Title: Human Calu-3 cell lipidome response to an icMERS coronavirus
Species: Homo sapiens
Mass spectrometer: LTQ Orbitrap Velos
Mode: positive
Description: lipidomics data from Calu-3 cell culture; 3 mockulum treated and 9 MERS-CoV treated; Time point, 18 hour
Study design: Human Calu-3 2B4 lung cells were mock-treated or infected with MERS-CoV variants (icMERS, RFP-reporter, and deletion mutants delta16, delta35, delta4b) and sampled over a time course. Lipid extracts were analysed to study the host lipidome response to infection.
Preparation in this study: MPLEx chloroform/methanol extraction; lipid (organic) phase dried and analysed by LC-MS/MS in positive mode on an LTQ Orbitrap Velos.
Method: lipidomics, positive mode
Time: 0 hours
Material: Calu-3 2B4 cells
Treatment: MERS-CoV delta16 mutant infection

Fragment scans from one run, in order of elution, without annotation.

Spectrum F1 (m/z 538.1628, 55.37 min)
peakList = {147.066: 128, 149.045: 519, 150.044: 66, 151.042: 171, 167.055: 61, 221.084: 124, 223.065: 117, 225.059: 53, 281.051: 709, 282.051: 300, 283.048: 809, 299.061: 504, 300.062: 247, 301.059: 678, 328.962: 61, 342.018: 45, 343.016: 180, 344.975: 42, 346.974: 125, 361.025: 97, 415.036: 148, 416.037: 158, 417.035: 999, 505.106: 244}

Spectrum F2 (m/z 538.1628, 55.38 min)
peakList = {281.039: 89, 282.044: 59, 283.051: 111, 504.370: 70, 505.159: 408, 520.164: 174, 521.153: 999}

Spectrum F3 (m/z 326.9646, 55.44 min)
peakList = {103.106: 108, 119.029: 58, 127.084: 134, 133.175: 43, 155.060: 50, 175.046: 95, 251.011: 999, 267.188: 70, 279.244: 45, 309.226: 49}

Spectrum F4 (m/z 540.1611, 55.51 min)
peakList = {147.066: 196, 149.045: 569, 149.062: 137, 150.044: 137, 151.042: 444, 167.056: 86, 223.080: 118, 281.051: 295, 282.052: 257, 283.049: 999, 284.049: 320, 285.046: 401, 299.062: 180, 300.062: 221, 301.059: 777, 302.059: 210, 303.056: 320, 328.963: 111, 330.961: 132, 343.015: 140, 345.012: 85, 346.974: 181, 348.972: 171, 361.026: 100, 363.025: 108, 417.035: 162, 418.035: 122, 419.033: 418}

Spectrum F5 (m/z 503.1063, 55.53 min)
peakList = {147.066: 267, 149.045: 999, 167.055: 136, 221.084: 256, 239.095: 73, 281.051: 869, 299.062: 661, 326.966: 266, 341.018: 224, 344.977: 385, 359.029: 160, 415.037: 502}

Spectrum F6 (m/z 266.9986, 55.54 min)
peakList = {224.979: 999}

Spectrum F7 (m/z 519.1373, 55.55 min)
peakList = {147.066: 207, 149.045: 657, 167.056: 86, 221.084: 157, 223.064: 49, 225.043: 77, 239.095: 52, 281.051: 999, 299.062: 791, 326.967: 182, 341.017: 146, 344.976: 239, 359.032: 108, 415.037: 277}

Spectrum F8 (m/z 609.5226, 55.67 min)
peakList = {201.129: 77, 203.189: 43, 227.138: 42, 269.181: 84, 277.329: 52, 279.234: 999, 285.259: 51, 287.252: 76, 305.346: 231, 311.282: 60, 313.297: 56, 355.205: 66, 517.578: 73, 573.625: 42, 591.608: 387}

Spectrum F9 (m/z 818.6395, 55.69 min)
peakList = {184.005: 999, 552.354: 51, 632.780: 42, 633.683: 304, 677.644: 267, 759.680: 171, 760.693: 639}

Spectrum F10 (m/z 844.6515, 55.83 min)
peakList = {184.045: 115, 659.653: 303, 661.687: 48, 703.737: 82, 784.740: 85, 785.672: 668, 786.694: 999, 826.769: 72}

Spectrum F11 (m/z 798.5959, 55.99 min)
peakList = {184.024: 846, 412.307: 89, 507.334: 43, 613.691: 41, 657.682: 161, 675.677: 103, 739.609: 168, 755.619: 999}

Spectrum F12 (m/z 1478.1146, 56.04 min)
peakList = {692.696: 287, 718.629: 999, 732.684: 138, 744.759: 78, 748.824: 44, 760.692: 677, 774.693: 85, 786.737: 235, 803.933: 49, 943.659: 123, 1419.097: 91}

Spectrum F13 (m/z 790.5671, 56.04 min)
peakList = {125.000: 47, 184.073: 999, 185.077: 341, 186.078: 315, 187.082: 67}

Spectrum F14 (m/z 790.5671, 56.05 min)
peakList = {184.026: 301, 185.004: 110, 185.999: 84, 605.617: 999, 731.670: 65}

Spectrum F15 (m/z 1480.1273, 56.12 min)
peakList = {692.655: 111, 693.637: 316, 694.722: 247, 718.654: 722, 719.641: 897, 720.743: 610, 732.655: 999, 733.624: 171, 734.692: 216, 746.755: 201, 748.728: 807, 760.625: 692, 761.688: 553, 762.666: 545, 774.804: 176, 786.702: 199, 787.781: 176, 788.750: 134, 834.674: 43, 918.775: 50, 929.849: 44, 944.923: 51, 946.062: 108, 1421.212: 195}

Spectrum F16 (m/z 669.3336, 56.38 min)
peakList = {277.280: 126, 295.304: 894, 340.013: 334, 650.739: 45, 652.297: 999}

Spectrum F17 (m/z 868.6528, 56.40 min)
peakList = {683.658: 497, 685.520: 79, 808.659: 68, 809.643: 159, 810.672: 999, 850.799: 69}

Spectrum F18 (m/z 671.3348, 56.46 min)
peakList = {277.327: 56, 296.351: 238, 340.183: 107, 341.239: 59, 342.035: 125, 652.306: 76, 654.255: 999}

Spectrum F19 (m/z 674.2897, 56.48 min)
peakList = {311.380: 236, 339.329: 44, 364.326: 999, 617.536: 48, 655.777: 68, 656.704: 253, 657.613: 54}

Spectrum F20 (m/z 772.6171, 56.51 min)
peakList = {184.015: 999, 185.011: 185, 631.634: 71, 649.746: 44, 729.615: 464}

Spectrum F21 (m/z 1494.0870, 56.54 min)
peakList = {732.837: 87, 733.766: 243, 734.731: 947, 735.818: 485, 748.011: 47, 748.795: 211, 750.146: 92, 760.675: 999, 761.688: 605, 762.694: 151, 763.812: 92, 774.666: 125, 775.836: 123, 917.579: 71, 943.802: 124, 944.858: 77, 1436.182: 116}

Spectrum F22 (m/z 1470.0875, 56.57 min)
peakList = {363.413: 280, 364.269: 426, 603.701: 999, 708.423: 135, 726.691: 432, 734.709: 400, 735.729: 330, 736.954: 42, 744.628: 895, 745.673: 140, 966.764: 283, 1427.207: 191}

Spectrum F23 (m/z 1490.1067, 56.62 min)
peakList = {603.550: 224, 604.723: 959, 605.688: 527, 704.652: 975, 718.716: 581, 719.614: 122, 720.574: 193, 730.800: 439, 732.629: 683, 744.625: 683, 745.724: 446, 746.901: 223, 747.582: 107, 757.103: 89, 757.767: 185, 758.725: 999, 760.657: 729, 761.614: 101, 770.839: 366, 771.880: 370, 772.911: 252, 774.643: 323, 784.847: 181, 786.776: 881, 800.692: 378, 910.865: 91, 970.786: 311, 1430.924: 242}

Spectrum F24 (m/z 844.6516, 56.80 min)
peakList = {184.023: 71, 645.774: 55, 659.701: 999, 703.769: 123, 785.649: 163, 786.737: 817, 826.747: 59}

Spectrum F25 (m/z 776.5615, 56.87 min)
peakList = {183.990: 541, 185.010: 109, 364.271: 51, 387.313: 307, 390.295: 999, 416.331: 48, 418.335: 135, 635.648: 42, 758.597: 138}

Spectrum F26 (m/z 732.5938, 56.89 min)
peakList = {183.957: 999, 577.536: 165, 591.592: 370}

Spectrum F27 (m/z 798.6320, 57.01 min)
peakList = {183.998: 999, 184.974: 176, 185.966: 40, 614.595: 106, 615.598: 41, 657.638: 47, 737.609: 52, 738.610: 613, 739.590: 218, 755.566: 136}

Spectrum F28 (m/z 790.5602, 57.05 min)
peakList = {120.966: 139, 125.000: 73, 164.008: 106, 184.073: 999, 185.077: 249, 186.078: 189, 341.305: 46, 649.517: 114}

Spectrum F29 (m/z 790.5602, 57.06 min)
peakList = {184.007: 91, 605.634: 999, 649.604: 181, 747.531: 176}

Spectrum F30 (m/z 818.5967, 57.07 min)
peakList = {183.994: 999, 550.360: 161, 633.640: 394, 676.617: 89, 677.611: 103, 758.646: 113, 759.586: 590, 774.586: 106, 775.577: 76}
